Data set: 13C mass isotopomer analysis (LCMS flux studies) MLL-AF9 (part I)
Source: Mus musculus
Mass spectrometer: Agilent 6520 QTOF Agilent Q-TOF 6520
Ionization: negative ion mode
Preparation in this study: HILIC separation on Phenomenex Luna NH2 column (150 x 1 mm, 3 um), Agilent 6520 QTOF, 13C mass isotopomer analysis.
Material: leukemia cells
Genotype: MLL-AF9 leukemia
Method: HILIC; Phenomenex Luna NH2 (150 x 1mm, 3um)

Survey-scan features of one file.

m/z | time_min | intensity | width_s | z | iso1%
674.555 | 2.25 | 1.5e3 | 24 | - | -
829.567 | 2.25 | 1.5e3 | 16 | - | -
224.028 | 2.25 | 1.3e3 | 8 | - | -
1016.227 | 2.25 | 1.3e3 | 6 | - | -
731.588 | 2.25 | 1.2e3 | 5 | - | -
662.596 | 2.26 | 5.7e3 | 19 | - | -
223.027 | 2.26 | 4.9e3 | 24 | - | -
705.554 | 2.26 | 4.8e3 | 10 | - | -
805.986 | 2.26 | 4.8e3 | 10 | - | -
390.829 | 2.26 | 4.7e3 | 8 | - | -
614.562 | 2.26 | 4.5e3 | 12 | - | -
617.483 | 2.26 | 4.3e3 | 19 | 1 | 53
690.606 | 2.26 | 4.3e3 | 5 | - | -
165.040 | 2.26 | 4.2e3 | 19 | - | -
753.559 | 2.26 | 3.8e3 | 13 | - | -
397.091 | 2.26 | 3.8e3 | 5 | - | -
388.831 | 2.26 | 3.7e3 | 10 | - | -
670.595 | 2.26 | 3.6e3 | 19 | 1 | 51
717.591 | 2.26 | 3.3e3 | 9 | 1 | 43
424.791 | 2.26 | 3.3e3 | 11 | - | -
751.579 | 2.26 | 3.2e3 | 14 | 1 | 65
673.535 | 2.26 | 2.6e3 | 23 | - | -
749.609 | 2.26 | 2.6e3 | 11 | - | -
422.793 | 2.26 | 2.6e3 | 10 | - | -
741.615 | 2.26 | 2.5e3 | 17 | - | -
426.787 | 2.26 | 2.5e3 | 11 | - | -
755.550 | 2.26 | 2.5e3 | 13 | - | -
383.065 | 2.26 | 2.5e3 | 6 | - | -
773.639 | 2.26 | 2.4e3 | 16 | 1 | 54
771.647 | 2.26 | 2.2e3 | 16 | - | -
654.461 | 2.26 | 2.1e3 | 4 | - | -
746.632 | 2.26 | 2.0e3 | 15 | - | -
694.624 | 2.26 | 2.0e3 | 19 | - | -
590.491 | 2.26 | 1.9e3 | 18 | - | -
385.065 | 2.26 | 1.8e3 | 7 | - | -
727.995 | 2.26 | 1.7e3 | 31 | - | -
589.488 | 2.26 | 1.7e3 | 15 | - | -
767.629 | 2.26 | 1.7e3 | 6 | - | -
428.786 | 2.26 | 1.6e3 | 8 | - | -
705.992 | 2.26 | 1.5e3 | 18 | - | -
